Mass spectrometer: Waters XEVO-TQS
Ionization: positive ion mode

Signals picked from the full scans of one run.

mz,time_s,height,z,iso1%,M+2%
796.975,614,1.2e7,-,-,-
797.167,614,1.2e7,-,-,-
810.544,617,1.8e7,-,-,-
810.736,617,1.3e7,-,-,-
824.369,617,1.2e7,-,-,-
810.928,617,1.2e7,-,-,-
824.625,617,1.2e7,-,-,-
824.497,617,1.2e7,-,-,-
824.689,617,1.1e7,-,-,-
239.754,617,9.6e6,-,-,-
824.753,617,9.4e6,-,-,-
824.305,620,1.4e7,-,-,-
810.160,620,1.4e7,-,-,-
824.241,620,1.3e7,-,-,-
824.561,620,1.2e7,-,-,-
824.113,620,1.1e7,-,-,-
824.177,620,1.1e7,-,-,-
577.940,620,1.1e7,-,-,-
824.049,620,1.1e7,-,-,-
686.627,620,1.1e7,-,-,-
686.819,620,1.0e7,-,-,-
824.433,623,9.9e6,-,-,-
622.362,627,1.1e7,-,-,-
710.310,627,9.9e6,-,-,-
578.388,627,9.7e6,-,-,-
536.397,633,1.1e7,-,-,-
535.437,633,9.8e6,-,-,-
536.269,639,1.4e7,-,-,-
536.909,639,1.1e7,-,-,-
612.441,639,1.1e7,-,-,-
537.101,639,1.0e7,-,-,-
536.973,639,1.0e7,-,-,-
542.478,639,9.5e6,-,-,-
533.901,639,9.1e6,-,-,-
831.602,642,1.1e7,-,-,-
268.562,642,9.7e6,-,-,-
536.525,642,9.0e6,-,-,-
536.205,645,1.6e7,-,-,-
536.781,645,1.1e7,-,-,-
686.883,645,9.6e6,-,-,-
535.629,649,1.5e7,-,-,-
536.333,652,1.2e7,-,-,-
542.350,655,1.2e7,-,-,-
536.141,658,1.5e7,-,-,-
710.182,658,1.1e7,-,-,-
536.013,661,1.7e7,-,-,-
536.461,661,8.7e6,-,-,-
686.499,664,1.4e7,-,-,-
831.666,664,9.8e6,-,-,-
621.978,664,9.6e6,-,-,-
489.861,664,8.2e6,-,-,-
535.501,671,1.2e7,-,-,-
686.755,671,1.1e7,-,-,-
430.265,671,9.9e6,-,-,-
389.425,671,9.3e6,-,-,-
571.475,671,8.6e6,-,-,-
687.075,674,9.4e6,-,-,-
537.101,674,9.1e6,-,-,-
536.845,677,1.0e7,-,-,-
832.498,677,9.6e6,-,-,-
90.967,677,8.9e6,-,-,-
535.565,680,1.3e7,-,-,-
388.912,680,9.6e6,-,-,-
571.411,680,9.3e6,-,-,-
389.489,680,9.2e6,-,-,-
389.169,683,1.1e7,-,-,-
687.011,683,1.0e7,-,-,-
832.370,683,1.0e7,-,-,-
709.798,683,8.8e6,-,-,-
611.545,687,1.5e7,-,-,-
710.310,687,9.8e6,-,-,-
578.196,687,9.8e6,-,-,-
832.434,687,9.7e6,-,-,-
833.010,687,9.6e6,-,-,-
612.505,687,9.3e6,-,-,-
533.965,687,9.1e6,-,-,-
571.347,687,8.7e6,-,-,-
401.779,690,1.1e7,-,-,-
831.538,690,8.9e6,-,-,-
389.297,693,1.1e7,-,-,-
535.693,696,1.5e7,-,-,-
577.940,696,1.0e7,-,-,-
388.848,696,9.4e6,-,-,-
578.068,696,9.1e6,-,-,-
832.306,696,8.9e6,-,-,-
760.427,699,9.4e6,-,-,-
612.377,702,1.2e7,-,-,-
832.242,702,1.1e7,-,-,-
388.784,702,1.1e7,-,-,-
430.393,702,8.6e6,-,-,-
430.137,706,9.4e6,-,-,-
612.313,709,1.2e7,-,-,-
430.201,709,9.6e6,-,-,-
389.425,709,8.9e6,-,-,-
612.249,712,1.3e7,-,-,-
686.819,712,9.4e6,-,-,-
334.884,715,1.1e7,-,-,-
571.219,715,9.1e6,-,-,-
363.050,715,7.8e6,-,-,-
542.030,718,9.6e6,-,-,-
331.555,718,9.6e6,-,-,-
571.027,718,9.1e6,-,-,-
536.589,718,8.8e6,-,-,-
571.347,721,9.1e6,-,-,-
363.371,721,8.6e6,-,-,-
832.818,721,8.1e6,-,-,-
335.204,725,9.4e6,-,-,-
570.899,728,1.0e7,-,-,-
389.040,728,8.8e6,-,-,-
335.140,728,8.7e6,-,-,-
709.990,728,8.2e6,-,-,-
389.233,731,1.1e7,-,-,-
389.361,731,9.6e6,-,-,-
536.973,731,8.7e6,-,-,-
430.329,734,9.6e6,-,-,-
612.441,734,8.9e6,-,-,-
362.922,734,8.9e6,-,-,-
389.489,734,8.5e6,-,-,-
267.794,737,9.5e6,-,-,-
569.875,737,8.0e6,-,-,-
571.155,740,8.9e6,-,-,-
334.948,740,8.5e6,-,-,-
388.848,744,9.9e6,-,-,-
325.857,747,1.0e7,-,-,-
362.986,747,8.5e6,-,-,-
571.475,750,9.1e6,-,-,-
750.890,753,9.2e6,-,-,-
751.082,756,8.9e6,-,-,-
430.265,759,9.7e6,-,-,-
750.762,759,9.3e6,-,-,-
430.586,759,8.3e6,-,-,-
751.338,759,7.8e6,-,-,-
750.634,759,7.6e6,-,-,-
402.676,763,9.5e6,-,-,-
571.091,763,8.2e6,-,-,-
389.104,766,9.8e6,-,-,-
750.826,766,8.1e6,-,-,-
751.018,769,1.1e7,-,-,-
751.146,769,9.7e6,-,-,-
750.954,769,8.5e6,-,-,-
687.011,775,9.2e6,-,-,-
686.627,775,8.9e6,-,-,-
408.117,775,8.5e6,-,-,-
571.027,775,8.1e6,-,-,-
571.411,778,9.6e6,-,-,-
430.393,778,9.5e6,-,-,-
335.204,778,8.2e6,-,-,-
571.155,778,7.5e6,-,-,-
831.794,778,7.1e6,-,-,-
363.050,782,8.2e6,-,-,-
686.435,785,9.4e6,-,-,-
362.922,788,9.4e6,-,-,-
388.976,788,8.7e6,-,-,-
488.709,791,8.2e6,-,-,-
542.094,797,9.9e6,-,-,-
325.857,797,8.3e6,-,-,-
757.547,801,9.3e6,-,-,-
335.268,801,7.9e6,-,-,-
687.075,804,9.1e6,-,-,-
686.499,804,9.0e6,-,-,-
363.179,804,8.1e6,-,-,-
759.915,807,9.6e6,-,-,-
334.948,810,7.7e6,-,-,-
542.670,813,8.8e6,-,-,-
687.139,813,8.7e6,-,-,-
389.361,816,8.5e6,-,-,-
305.692,820,8.2e6,-,-,-
571.219,823,8.5e6,-,-,-
759.787,823,8.4e6,-,-,-
760.171,826,1.0e7,-,-,-
571.603,826,7.9e6,-,-,-
199.165,826,7.8e6,-,-,-
759.467,829,9.1e6,-,-,-
686.307,829,9.0e6,-,-,-
687.203,829,8.8e6,-,-,-
199.229,832,9.8e6,-,-,-
687.267,832,8.6e6,-,-,-
571.347,832,7.9e6,-,-,-
686.691,835,8.4e6,-,-,-
686.563,835,8.1e6,-,-,-
757.483,838,1.0e7,-,-,-
571.475,838,9.7e6,-,-,-
198.781,842,8.8e6,-,-,-
686.371,842,8.5e6,-,-,-
488.709,845,7.8e6,-,-,-
430.137,848,9.8e6,-,-,-
760.107,848,8.8e6,-,-,-
389.489,851,8.8e6,-,-,-
759.915,851,8.1e6,-,-,-
335.268,851,7.6e6,-,-,-
331.555,854,8.8e6,-,-,-
98.138,857,9.7e6,-,-,-
389.040,857,9.6e6,-,-,-
388.912,857,8.7e6,-,-,-
388.848,857,8.5e6,-,-,-
335.076,857,8.3e6,-,-,-
389.553,857,8.2e6,-,-,-
759.723,857,7.8e6,-,-,-
687.139,864,9.9e6,-,-,-
430.073,867,8.0e6,-,-,-
